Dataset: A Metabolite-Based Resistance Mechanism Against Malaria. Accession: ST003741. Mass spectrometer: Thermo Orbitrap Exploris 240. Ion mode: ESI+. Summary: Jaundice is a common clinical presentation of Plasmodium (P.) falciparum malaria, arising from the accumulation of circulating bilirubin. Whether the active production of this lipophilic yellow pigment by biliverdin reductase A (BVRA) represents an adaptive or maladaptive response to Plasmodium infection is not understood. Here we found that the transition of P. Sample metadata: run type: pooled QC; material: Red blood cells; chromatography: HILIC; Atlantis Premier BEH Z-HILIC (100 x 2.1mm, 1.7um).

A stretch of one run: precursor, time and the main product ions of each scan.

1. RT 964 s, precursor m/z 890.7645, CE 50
401.379:999

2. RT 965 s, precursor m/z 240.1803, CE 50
61.844:607, 94.738:619, 131.325:593, 228.424:999

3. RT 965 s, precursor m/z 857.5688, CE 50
725.940:999

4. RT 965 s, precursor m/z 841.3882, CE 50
733.381:999

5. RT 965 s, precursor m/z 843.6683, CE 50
563.329:999, 737.065:920

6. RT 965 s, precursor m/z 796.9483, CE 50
406.859:751, 425.876:842, 437.956:709, 470.184:792, 516.227:869, 517.248:906, 539.102:794, 586.558:860, 599.415:722, 622.277:999, 630.394:799, 637.297:786, 672.553:737, 731.758:946, 767.291:793

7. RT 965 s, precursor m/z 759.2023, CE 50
441.369:954, 541.253:999, 597.358:901

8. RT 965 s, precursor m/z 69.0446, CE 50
42.015:108, 54.600:88, 59.111:94, 69.045:999

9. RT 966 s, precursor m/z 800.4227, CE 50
84.081:999, 86.096:573, 110.072:923, 120.081:575, 220.896:375, 242.917:386, 257.313:362, 370.273:421

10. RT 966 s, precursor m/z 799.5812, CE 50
641.034:999, 678.060:924, 708.341:911, 781.860:912

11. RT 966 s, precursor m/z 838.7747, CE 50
110.072:999, 122.859:559, 310.769:519, 311.024:580

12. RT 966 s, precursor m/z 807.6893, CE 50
114.613:809, 227.545:812, 363.185:837, 527.657:999

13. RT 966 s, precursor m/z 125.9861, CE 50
72.776:815, 77.978:999, 84.959:982, 90.465:867

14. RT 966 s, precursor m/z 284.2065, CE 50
51.141:943, 53.682:999, 84.502:971, 126.385:979, 280.732:899

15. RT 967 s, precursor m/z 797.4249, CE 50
472.431:946, 492.902:999

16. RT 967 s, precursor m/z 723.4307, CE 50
78.917:451, 84.081:582, 86.097:468, 110.072:999, 124.154:444

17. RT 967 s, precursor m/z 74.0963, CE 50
46.065:109, 74.096:999

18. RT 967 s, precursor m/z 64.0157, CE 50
40.518:830, 40.979:723, 44.197:827, 44.699:842, 44.954:826, 45.156:892, 45.957:767, 47.609:845, 49.067:824, 49.325:999, 50.459:815, 50.679:855, 50.950:661, 51.182:812, 56.714:917, 57.148:810, 57.591:918, 59.174:822, 61.339:857, 62.054:881

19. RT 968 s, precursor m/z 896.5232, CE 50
110.072:999, 120.081:728, 129.103:576, 136.075:340, 833.431:268

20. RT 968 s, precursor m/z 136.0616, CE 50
43.566:109, 59.310:124, 60.289:113, 66.623:116, 67.281:111, 94.475:108, 136.062:999

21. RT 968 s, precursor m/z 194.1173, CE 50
58.065:318, 107.049:202, 135.044:999, 194.117:470

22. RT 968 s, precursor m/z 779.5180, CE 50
779.451:860, 1197.810:888, 2683.196:999, 3095.178:957

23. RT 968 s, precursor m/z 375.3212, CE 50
169.864:873, 172.795:871, 184.817:734, 266.310:991, 313.902:916, 351.901:999

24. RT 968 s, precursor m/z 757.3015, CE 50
857.989:826, 932.065:999, 1218.114:908

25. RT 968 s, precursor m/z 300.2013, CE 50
59.897:815, 73.184:969, 95.324:848, 156.073:873, 245.523:999

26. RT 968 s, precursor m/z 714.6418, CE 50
938.951:739, 1353.828:724, 5012.058:916, 5230.154:999

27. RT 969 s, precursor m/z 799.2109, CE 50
402.347:999, 476.921:809

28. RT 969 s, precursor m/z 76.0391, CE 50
41.916:622, 52.949:586, 68.417:684, 76.040:999

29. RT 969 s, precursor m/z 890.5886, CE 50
1070.314:935, 1119.471:999, 1996.695:893

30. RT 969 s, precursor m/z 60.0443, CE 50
42.034:18, 43.018:331, 60.044:999

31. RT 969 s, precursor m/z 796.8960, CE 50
425.351:999

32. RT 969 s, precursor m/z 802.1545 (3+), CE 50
170.509:798, 189.554:767, 657.971:932, 933.910:999

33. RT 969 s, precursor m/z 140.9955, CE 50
45.067:516, 58.933:999, 116.972:949, 117.970:719

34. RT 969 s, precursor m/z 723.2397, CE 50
406.226:999

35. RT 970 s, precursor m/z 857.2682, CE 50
410.337:585, 789.983:999, 824.068:752

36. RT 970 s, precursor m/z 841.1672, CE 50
497.680:999, 758.840:874

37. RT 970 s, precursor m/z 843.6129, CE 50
444.542:937, 723.815:999

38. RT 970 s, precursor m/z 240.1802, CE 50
55.504:878, 83.142:963, 228.417:999, 238.331:966

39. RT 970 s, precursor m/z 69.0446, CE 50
49.610:92, 69.045:999

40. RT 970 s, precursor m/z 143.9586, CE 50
49.718:526, 51.213:418, 60.506:555, 65.931:550, 66.116:489, 67.545:475, 72.081:999, 84.439:469

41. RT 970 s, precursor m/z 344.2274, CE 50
61.880:999, 63.158:939, 112.794:868, 124.660:960, 128.136:856

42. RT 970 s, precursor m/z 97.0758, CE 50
41.199:99, 45.086:133, 47.035:128, 53.335:111, 56.468:122, 97.076:999

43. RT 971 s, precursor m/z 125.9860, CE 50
45.193:569, 70.424:679, 80.319:436, 84.960:999, 108.045:829, 112.988:480, 117.273:474, 121.791:550

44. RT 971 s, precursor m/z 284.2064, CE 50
56.224:999, 60.533:819, 71.426:805, 78.392:938, 174.822:920, 199.464:820

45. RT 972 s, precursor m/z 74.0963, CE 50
46.065:107, 74.096:999

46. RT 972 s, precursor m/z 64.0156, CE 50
47.154:999

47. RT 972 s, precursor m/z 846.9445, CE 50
93.045:290, 110.071:999, 228.417:274

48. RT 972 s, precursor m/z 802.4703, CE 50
84.081:631, 86.096:365, 110.072:999, 129.102:425, 196.853:264, 523.335:308, 665.234:368

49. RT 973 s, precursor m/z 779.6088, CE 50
762.252:999

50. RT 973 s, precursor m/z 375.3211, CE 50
89.224:901, 108.657:787, 206.390:882, 213.012:799, 221.295:917, 225.482:960, 228.418:999, 312.347:930

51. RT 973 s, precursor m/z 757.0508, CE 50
84.081:921, 86.096:817, 110.072:999, 119.131:366, 550.415:405
